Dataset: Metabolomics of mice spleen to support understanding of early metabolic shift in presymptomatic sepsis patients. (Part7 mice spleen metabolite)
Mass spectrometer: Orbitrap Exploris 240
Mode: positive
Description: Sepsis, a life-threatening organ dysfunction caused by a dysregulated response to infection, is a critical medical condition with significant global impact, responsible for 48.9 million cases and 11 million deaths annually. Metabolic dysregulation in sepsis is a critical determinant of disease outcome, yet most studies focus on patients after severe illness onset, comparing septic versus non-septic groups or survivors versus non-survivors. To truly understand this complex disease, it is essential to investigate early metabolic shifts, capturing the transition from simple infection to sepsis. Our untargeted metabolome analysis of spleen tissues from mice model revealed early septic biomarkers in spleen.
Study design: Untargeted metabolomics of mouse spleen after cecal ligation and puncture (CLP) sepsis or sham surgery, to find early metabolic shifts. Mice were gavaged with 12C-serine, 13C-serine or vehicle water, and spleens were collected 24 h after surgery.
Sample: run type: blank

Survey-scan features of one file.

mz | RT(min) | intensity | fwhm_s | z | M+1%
172.170 | 13.52 | 7.1e4 | 72 | - | -
587.868 | 13.52 | 6.8e4 | 14 | - | -
369.240 | 13.52 | 6.5e4 | 7 | - | -
233.175 | 13.52 | 5.9e4 | 16 | - | -
195.101 | 13.52 | 5.2e4 | 5 | - | -
87.078 | 13.53 | 2.4e5 | 16 | - | -
427.391 | 13.53 | 1.8e5 | 6 | - | -
88.022 | 13.53 | 6.4e4 | 9 | - | -
185.154 | 13.53 | 5.6e4 | 16 | - | -
192.008 | 13.53 | 5.3e4 | 3 | - | -
285.206 | 13.53 | 5.1e4 | 7 | - | -
156.102 | 13.53 | 5.0e4 | 6 | - | -
431.777 | 13.54 | 6.8e4 | 6 | - | -
297.242 | 13.54 | 6.0e4 | 14 | - | -
303.289 | 13.55 | 1.5e5 | 12 | - | -
343.296 | 13.55 | 6.6e4 | 11 | - | -
144.102 | 13.57 | 7.4e4 | 6 | - | -
269.174 | 13.57 | 6.1e4 | 10 | - | -
88.039 | 13.58 | 6.2e4 | 7 | - | -
111.055 | 13.58 | 6.0e4 | 4 | - | -
309.241 | 13.58 | 5.3e4 | 9 | - | -
88.087 | 13.58 | 5.1e4 | 5 | - | -
335.279 | 13.58 | 5.0e4 | 9 | - | -
148.097 | 13.59 | 6.5e4 | 9 | - | -
502.840 | 13.59 | 5.9e4 | 5 | - | -
200.165 | 13.59 | 5.5e4 | 6 | - | -
524.415 | 13.60 | 1.1e5 | 14 | - | -
477.301 | 13.60 | 7.7e4 | 50 | - | -
388.355 | 13.60 | 6.5e4 | 12 | - | -
508.457 | 13.60 | 6.3e4 | 11 | - | -
549.507 | 13.60 | 6.2e4 | 13 | - | -
760.579 | 13.60 | 5.9e4 | 5 | - | -
394.352 | 13.60 | 5.3e4 | 7 | - | -
239.127 | 13.60 | 4.8e4 | 6 | - | -
703.214 | 13.61 | 1.1e5 | 12 | 1 | 73
196.126 | 13.61 | 6.5e4 | 22 | - | -
268.227 | 13.61 | 5.8e4 | 18 | - | -
304.905 | 13.61 | 4.7e4 | 4 | - | -
702.213 | 13.62 | 1.4e5 | 13 | - | -
193.122 | 13.62 | 7.0e4 | 31 | - | -
469.329 | 13.62 | 6.1e4 | 11 | - | -
73.969 | 13.62 | 5.8e4 | 11 | - | -
716.438 | 13.64 | 5.9e4 | 3 | - | -
657.585 | 13.65 | 7.2e4 | 29 | - | -
244.227 | 13.65 | 7.1e4 | 5 | - | -
114.055 | 13.65 | 6.2e4 | 12 | - | -
355.287 | 13.65 | 5.0e4 | 7 | - | -
237.185 | 13.66 | 7.8e4 | 56 | - | -
380.337 | 13.66 | 7.1e4 | 46 | - | -
230.183 | 13.66 | 6.6e4 | 29 | - | -
129.048 | 13.66 | 6.5e4 | 11 | - | -
199.133 | 13.66 | 6.4e4 | 22 | - | -
154.123 | 13.66 | 5.9e4 | 3 | - | -
155.047 | 13.66 | 5.4e4 | 7 | - | -
522.752 | 13.66 | 5.0e4 | 7 | - | -
70.073 | 13.67 | 7.9e4 | 51 | - | -
348.311 | 13.67 | 6.7e4 | 12 | - | -
229.143 | 13.67 | 5.9e4 | 6 | - | -
192.008 | 13.67 | 5.0e4 | 5 | - | -
163.075 | 13.68 | 8.4e4 | 33 | - | -
631.392 | 13.68 | 8.3e4 | 12 | - | -
716.552 | 13.68 | 6.8e4 | 7 | - | -
253.946 | 13.68 | 6.6e4 | 11 | - | -
367.377 | 13.68 | 6.6e4 | 11 | - | -
489.314 | 13.69 | 5.8e4 | 7 | - | -
480.390 | 13.70 | 9.3e4 | 13 | - | -
332.290 | 13.70 | 6.3e4 | 7 | - | -
193.159 | 13.70 | 6.0e4 | 14 | - | -
133.959 | 13.70 | 5.8e4 | 16 | - | -
440.268 | 13.70 | 5.5e4 | 7 | - | -
366.373 | 13.71 | 2.6e5 | 33 | - | -
359.243 | 13.71 | 7.6e4 | 135 | - | -
270.279 | 13.71 | 7.5e4 | 23 | - | -
285.206 | 13.71 | 7.0e4 | 11 | - | -
672.526 | 13.72 | 1.4e5 | 7 | - | -
369.384 | 13.72 | 7.5e4 | 42 | - | -
587.868 | 13.72 | 7.2e4 | 16 | - | -
423.275 | 13.72 | 6.4e4 | 6 | - | -
153.127 | 13.72 | 6.1e4 | 11 | - | -
481.891 | 13.72 | 5.9e4 | 5 | - | -
88.039 | 13.72 | 5.5e4 | 11 | - | -
532.710 | 13.73 | 7.2e4 | 33 | - | -
143.070 | 13.73 | 7.0e4 | 46 | - | -
467.301 | 13.73 | 6.8e4 | 12 | - | -
158.118 | 13.73 | 5.6e4 | 10 | - | -
127.112 | 13.74 | 8.7e4 | 58 | - | -
471.796 | 13.74 | 6.7e4 | 25 | - | -
337.272 | 13.74 | 6.6e4 | 20 | - | -
125.107 | 13.74 | 6.4e4 | 9 | - | -
268.227 | 13.74 | 5.0e4 | 7 | - | -
379.282 | 13.76 | 7.2e4 | 6 | - | -
143.107 | 13.76 | 5.8e4 | 9 | - | -
397.271 | 13.76 | 5.0e4 | 5 | - | -
564.359 | 13.77 | 8.0e4 | 105 | - | -
521.773 | 13.77 | 7.2e4 | 21 | - | -
88.022 | 13.77 | 7.2e4 | 18 | - | -
218.211 | 13.77 | 6.8e4 | 14 | - | -
181.987 | 13.77 | 6.0e4 | 28 | - | -
220.935 | 13.77 | 5.8e4 | 14 | - | -
200.165 | 13.77 | 5.0e4 | 6 | - | -
